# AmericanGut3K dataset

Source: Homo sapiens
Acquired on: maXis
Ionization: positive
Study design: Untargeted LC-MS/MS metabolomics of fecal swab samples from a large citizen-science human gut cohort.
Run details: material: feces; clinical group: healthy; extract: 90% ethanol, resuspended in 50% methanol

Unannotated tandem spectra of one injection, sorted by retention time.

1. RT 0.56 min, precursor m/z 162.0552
strong (>30%): 162.0568
medium (5-30%): 152.0458 144.0462 90.0567 134.0586 106.0666 143.9941 102.9700 144.0699
weak (<5%): 100.0178 116.9497

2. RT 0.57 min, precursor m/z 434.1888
strong (>30%): 434.1853
medium (5-30%): 323.1650 217.0930 363.1142 347.1543 301.1506 107.0873 177.0575 201.0698 324.0837 385.9585 136.0750 392.1650 351.0829 391.9822 177.1680 326.2185 417.1608 225.1055 210.0781 334.9908 364.9993

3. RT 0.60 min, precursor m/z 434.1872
strong (>30%): 434.1891
medium (5-30%): 169.1016 215.1385 323.1547 127.0895 286.9975 260.1444 189.0900 318.0070 367.1038 200.0830 289.1654 325.1583 365.1926 337.0849 432.2139 432.2341
weak (<5%): 173.0623 201.9816 267.1846 392.1787 406.1962

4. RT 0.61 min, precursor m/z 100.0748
strong (>30%): 100.0760
medium (5-30%): 84.0824 87.0049 82.0143

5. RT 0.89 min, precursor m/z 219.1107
strong (>30%): 217.1058 219.1120
medium (5-30%): 116.0404 184.1015 202.1092 185.0828 195.1339 201.0794 160.0926 133.1015 154.9423 202.0860 187.1188
weak (<5%): 90.0500 131.0647 166.0877 217.0731 162.0733 162.1236

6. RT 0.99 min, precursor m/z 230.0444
strong (>30%): 230.0437
medium (5-30%): 169.0479 186.9306 189.0553 215.0537 208.9630

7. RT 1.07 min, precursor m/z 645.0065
strong (>30%): 285.9965 288.9196 398.9289 386.9091 175.0304 570.8506 602.1282 391.0759 550.5237 431.1103 320.0260 569.1185 284.9849 471.8904 481.0927 629.9714 615.1216 259.0786 309.9571

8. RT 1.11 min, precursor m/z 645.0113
strong (>30%): 645.0173 397.6511 511.9477 216.8390 331.1942 599.3561 204.2330 564.7448
medium (5-30%): 360.8698 482.9372 487.8316 225.0472 340.8651 425.2249 466.1183 496.8982 288.0471 289.1289 304.9901 329.8511 369.3587 551.1425

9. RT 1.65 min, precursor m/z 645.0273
strong (>30%): 185.1767 498.9863 645.0367 489.9644 414.9952 527.9834 501.9660 410.9018 607.7286 355.0077 558.2029 555.8906 602.0271 559.0863 625.2642

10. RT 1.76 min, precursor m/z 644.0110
strong (>30%): 644.0111
medium (5-30%): 641.0085 365.0406 641.2119 451.5078 257.1063 519.0223 535.5844 579.2333
weak (<5%): 273.0767 529.2405 533.0601 561.9434 260.9844 534.7963 556.1051 638.9940 352.1438 524.2899 331.0793 462.0232 558.2906

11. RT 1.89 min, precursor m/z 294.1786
strong (>30%): 294.1796
medium (5-30%): 114.0529 223.1176 292.1559 191.0819 205.1429 210.9821 106.0529 224.9955 179.0633 193.9961 270.2855 117.0660 233.1819 256.0946
weak (<5%): 140.1078 86.0966 116.0738 128.1044 247.0079 163.0989 165.0627

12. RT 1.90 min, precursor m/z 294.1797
strong (>30%): 294.1808
medium (5-30%): 129.0644 278.9184 164.1145 86.0991 233.1284 235.0665 217.1142 227.0231 249.1281 292.2739 164.0303 168.9909 222.0433 110.0696 243.9344 253.0006 102.9681
weak (<5%): 193.9978

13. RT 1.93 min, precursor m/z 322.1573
strong (>30%): 303.1410
medium (5-30%): 322.1550 304.1384
weak (<5%): 251.1214 201.0095 270.9412 283.2681 287.8943 118.0890 200.9168 207.1157 299.0813 182.0833 213.0845 145.0883 162.0065 166.0878 264.1560 84.9954

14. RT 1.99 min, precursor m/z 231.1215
strong (>30%): 231.1209
medium (5-30%): 124.0502 185.0617 147.1208 196.0183 128.9862 121.0680 99.0417 195.0961 152.0033 219.0752 132.0996

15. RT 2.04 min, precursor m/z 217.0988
strong (>30%): 144.0800
medium (5-30%): 215.1268 155.0525 205.0351 205.0487 163.0247 193.0260 100.0735 117.0606 170.9811 146.9944 207.0950 198.9474

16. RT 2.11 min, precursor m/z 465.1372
strong (>30%): 465.1423
medium (5-30%): 284.0383 218.0988 437.0675 278.0603 383.1153 290.9275 270.1114 251.0926 315.9396 424.0316 184.0407 237.0623 283.0476 382.1302 133.0850 84.0448 240.1040 283.1810 332.0548 195.0643 292.1558

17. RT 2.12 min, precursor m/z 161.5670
strong (>30%): 126.0460 148.0552 139.0533 100.9914
medium (5-30%): 117.0361 104.0325 150.0563 145.0141 130.0488 159.9561 147.0381 156.9738

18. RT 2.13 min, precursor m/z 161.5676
strong (>30%): 139.0505 135.0503 126.0442
medium (5-30%): 148.0554 113.0369 137.9859 147.9035 139.9854 137.0121 148.1011

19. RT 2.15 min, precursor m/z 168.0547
strong (>30%): 168.0550
medium (5-30%): 139.0516 126.0450 155.0458 148.0571 151.0973 149.0173
weak (<5%): 100.9900 116.9643 117.0395 123.0570 132.0487 164.0293 86.9746 144.9581 114.9718 140.0004 143.9780 123.0935 155.1860

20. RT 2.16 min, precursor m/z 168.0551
strong (>30%): 168.0544
medium (5-30%): 148.0581 126.0452 135.0486 144.9602 117.0385 139.0521 126.9710 142.0409 155.0471 144.0011 163.0282 159.0312 84.9610 120.9715 163.0074
weak (<5%): 166.0639 162.0124 139.9811

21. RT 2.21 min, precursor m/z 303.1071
strong (>30%): 303.1073
medium (5-30%): 227.1882 263.0406 271.2794 228.0835 203.8835 235.0893 249.0861 113.0348 133.0327 243.1160 139.0491 91.0647 157.1389 159.0971 89.0583 255.0823 258.0969 107.0492 301.1680 153.0205 171.0146

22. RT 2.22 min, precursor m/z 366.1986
strong (>30%): 347.1670 348.1670 364.1741 246.1105
medium (5-30%): 260.0448 202.1568 237.0716 343.0242 79.0223 204.0682 205.0969 262.0858 326.2625 152.9968 210.1482 136.0738 281.0496 347.0598 119.0410 154.1611 286.1116 164.0607

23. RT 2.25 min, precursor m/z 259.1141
strong (>30%): 259.1144
medium (5-30%): 235.0448 253.0545 182.9940 133.0987 179.0566 202.9982 212.1314 158.1103 159.0913 221.0050 166.9787 167.0129 242.1156 149.9838 225.0622 231.0324 238.0930 240.0662
weak (<5%): 180.0956 257.1784 238.9886

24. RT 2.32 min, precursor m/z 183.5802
strong (>30%): 161.0667 139.0524
medium (5-30%): 145.0164 163.0317 162.0686 177.9800 159.9658 122.0405 148.0555 98.9634 126.0434 137.0103 155.0207 100.9930 181.0396 113.9613 152.0558
weak (<5%): 156.1336 118.9969

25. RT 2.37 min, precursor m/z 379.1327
strong (>30%): 377.1429 379.1332
medium (5-30%): 319.1366 251.0792 261.1295 145.0161 189.0434 277.0951 322.1609 130.0890 280.0576 156.0646
weak (<5%): 291.1153 325.1161 91.0564 167.9763 216.9949 217.0988 269.0839 282.0614 331.1907 362.1470

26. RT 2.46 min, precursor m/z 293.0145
strong (>30%): 293.0168
medium (5-30%): 205.0929 98.0992 291.0433 149.1288 206.1008 99.0434 230.1113 179.1391 190.8753 86.0948 122.0671 224.9968 133.1050 120.0832 183.0365 157.0469 291.1361 229.1316 185.0745 291.1752 79.0230

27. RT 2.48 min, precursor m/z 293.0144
strong (>30%): 293.0174
medium (5-30%): 236.1168 132.0879 246.0002 140.0758 156.0794 202.1105 179.0686 230.1346 205.0824 248.0857 255.0561 271.0350 291.1158 156.0101 174.8945 277.2104 291.1665 136.0735

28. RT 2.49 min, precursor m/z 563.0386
strong (>30%): 293.0141
medium (5-30%): 295.0116 481.2701 294.0159 311.0286 482.2712 156.0091 561.2257
weak (<5%): 259.1491 428.7071 298.1218 427.1757 490.9487 293.0883 518.2020 286.0540 307.0737 542.2780

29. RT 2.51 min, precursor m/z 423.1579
strong (>30%): 421.1674 423.1573
medium (5-30%): 251.0801 363.1698 189.0437 264.1322 120.0822 325.9724 378.9966 159.0941 217.1003 331.2085 364.1665 194.0520 205.1159 228.0498 277.1153 307.0497 319.2184 362.9931 421.3299 271.0254

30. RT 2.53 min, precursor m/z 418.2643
strong (>30%): 416.2161 327.2038 399.1850 103.0403 353.1819 147.0659 191.0932 235.1151 133.0856 89.0611
medium (5-30%): 279.1449 418.2653 283.1751 363.1667 400.1908 339.2068 131.0717 144.0835 165.0762 221.1421 300.0360 99.0495
